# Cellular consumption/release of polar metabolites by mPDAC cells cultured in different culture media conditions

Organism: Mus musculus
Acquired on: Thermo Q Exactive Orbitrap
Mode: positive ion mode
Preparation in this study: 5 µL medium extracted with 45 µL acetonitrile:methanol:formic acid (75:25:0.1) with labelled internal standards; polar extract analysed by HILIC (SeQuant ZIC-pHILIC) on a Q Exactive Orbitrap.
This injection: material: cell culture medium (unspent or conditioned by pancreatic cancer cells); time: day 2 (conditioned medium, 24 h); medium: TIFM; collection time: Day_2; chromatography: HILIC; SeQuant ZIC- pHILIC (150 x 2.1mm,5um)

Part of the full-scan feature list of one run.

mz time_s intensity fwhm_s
615.575 168 4.5e4 22
226.108 168 4.2e4 23
168.124 170 7.7e5 16
212.140 170 2.0e5 60
180.125 170 1.3e5 15
322.911 170 7.8e4 36
213.074 170 7.6e4 12
201.087 170 5.8e4 34
193.095 170 5.2e4 24
103.956 170 4.0e4 21
308.131 171 5.2e5 17
400.888 171 9.9e4 48
221.101 171 6.2e4 12
311.139 171 5.2e4 11
149.060 171 4.7e4 48
212.129 171 3.9e4 23
141.079 172 3.9e5 16
311.130 172 3.2e5 17
206.139 172 6.9e4 29
212.105 172 5.4e4 18
152.071 172 5.1e4 18
199.108 172 5.1e4 24
164.092 172 4.4e4 44
423.976 172 4.0e4 8
191.092 172 3.9e4 12
548.302 172 3.7e4 18
148.118 173 9.8e4 36
413.109 173 8.5e4 18
310.132 174 1.4e5 15
143.155 174 8.3e4 46
129.103 174 7.0e4 44
220.150 174 5.1e4 13
187.061 174 3.9e4 10
208.155 176 1.5e5 17
294.207 176 1.0e5 29
136.043 176 5.8e4 36
104.067 176 5.6e4 39
165.106 176 4.3e4 27
75.100 177 4.2e4 24
156.077 179 1.1e5 41
281.150 179 7.6e4 21
171.077 179 4.3e4 22
176.038 181 1.2e5 16
166.087 181 3.9e4 5
196.071 182 1.5e5 19
149.102 184 2.2e5 22
82.048 184 6.0e4 54
163.076 184 4.1e4 48
175.109 185 1.0e5 23
306.301 185 3.9e4 8
438.437 187 1.7e5 8
472.442 187 6.0e4 16
437.433 187 4.5e4 5
536.214 187 4.3e4 6
703.575 187 4.3e4 30
458.236 187 4.3e4 22
416.374 187 3.9e4 34
377.264 187 3.8e4 18
686.575 188 9.9e4 7
434.245 188 4.6e4 17
424.009 188 4.3e4 17
362.291 188 4.0e4 19
420.426 188 3.9e4 7
245.195 190 5.4e4 29
387.181 190 4.1e4 8
637.993 193 4.5e4 17
276.218 193 3.7e4 40
444.895 193 3.7e4 45
123.051 194 1.8e5 15
838.681 195 3.8e4 17
637.981 196 4.6e4 18
548.542 198 4.4e4 11
120.056 198 4.3e4 45
75.100 198 4.3e4 15
814.690 198 4.0e4 21
521.514 199 6.4e4 22
842.712 199 4.5e4 18
312.363 199 4.2e4 8
604.386 199 3.9e4 10
186.088 200 1.0e5 22
168.069 200 6.2e4 22
193.159 200 4.0e4 19
192.139 200 4.0e4 13
249.135 200 3.7e4 19
700.628 201 2.4e5 27
383.218 201 7.0e4 50
108.069 201 6.5e4 51
840.697 201 6.3e4 12
496.422 201 5.2e4 34
238.200 201 4.5e4 46
330.203 202 4.6e4 44
135.104 202 4.4e4 12
276.145 202 3.9e4 15
166.117 202 3.8e4 11
727.632 202 3.8e4 23
158.097 204 6.6e4 52
259.191 204 6.6e4 56
844.728 204 4.2e4 7
161.097 205 7.6e4 48
209.154 205 6.7e4 23
815.731 205 4.1e4 7
318.301 205 3.9e4 33
513.947 205 3.9e4 6
190.958 205 3.8e4 16
167.101 206 6.9e4 23
360.181 206 5.4e4 47
278.249 206 4.9e4 44
246.207 206 4.1e4 13
184.170 206 3.9e4 8
262.125 206 3.7e4 7
92.062 207 2.4e5 7
262.145 207 1.7e5 8
240.171 207 6.9e4 12
292.015 207 6.4e4 27
352.322 207 5.1e4 27
137.108 207 4.7e4 13
198.186 207 3.9e4 23
232.191 207 3.8e4 36
90.055 208 3.1e5 7
193.134 208 2.7e5 23
302.197 208 2.0e5 12
208.128 208 1.1e5 28
402.359 208 7.1e4 5
171.138 208 6.6e4 36
151.097 210 7.6e5 6
168.124 210 7.5e5 8
284.332 210 5.2e5 27
180.160 210 3.4e5 40
313.177 210 2.7e5 22
165.106 210 2.7e5 10
138.095 210 2.2e5 10
368.426 210 2.2e5 71
226.181 210 2.1e5 28
256.132 210 2.0e5 6
218.139 210 1.6e5 5
304.301 211 9.3e5 56
141.079 211 8.2e5 10
169.134 211 7.8e5 7
80.050 211 7.5e5 4
127.087 211 5.7e5 8
180.125 211 3.4e5 12
283.123 211 3.4e5 10
205.147 211 3.1e5 5
413.108 211 2.9e5 8
109.124 211 2.7e5 20
247.167 211 2.5e5 5
306.182 211 2.5e5 7
257.064 211 2.3e5 10
342.203 211 1.8e5 12
127.050 211 1.6e5 8
210.088 211 1.1e5 29
88.810 211 9.9e4 8
79.042 212 8.9e5 6
208.155 212 6.4e5 6
361.188 212 6.0e5 5
119.061 212 5.7e5 6
423.982 212 5.6e5 6
159.497 212 5.2e5 7
310.132 212 5.1e5 7
162.114 212 4.6e5 7
127.069 212 4.4e5 5
102.093 212 4.2e5 6
78.034 212 4.0e5 6
120.102 212 3.8e5 65
100.076 212 3.6e5 8
220.150 212 3.3e5 6
132.077 212 3.3e5 41
132.102 212 3.2e5 6
85.066 212 3.1e5 6
460.391 212 3.0e5 8
159.558 212 2.9e5 8
256.782 212 2.9e5 7
117.447 212 2.8e5 6
92.089 212 2.4e5 10
159.113 212 2.4e5 8
523.470 212 2.4e5 7
176.113 212 2.2e5 8
168.776 212 2.1e5 8
350.419 212 2.1e5 6
188.445 212 2.1e5 6
158.611 212 2.1e5 7
250.889 212 2.0e5 10
245.198 212 2.0e5 10
130.864 212 2.0e5 8
216.328 212 2.0e5 6
94.785 212 1.9e5 6
84.059 212 1.9e5 7
384.323 212 1.9e5 65
136.105 212 1.9e5 5
165.625 212 1.9e5 7
149.338 212 1.9e5 8
468.389 212 1.8e5 8
184.731 212 1.8e5 6
89.217 212 1.8e5 7
116.002 212 1.7e5 8
176.483 212 1.7e5 6
179.950 212 1.6e5 7
155.107 212 1.6e5 8
152.071 212 1.6e5 11
92.482 212 1.5e5 8
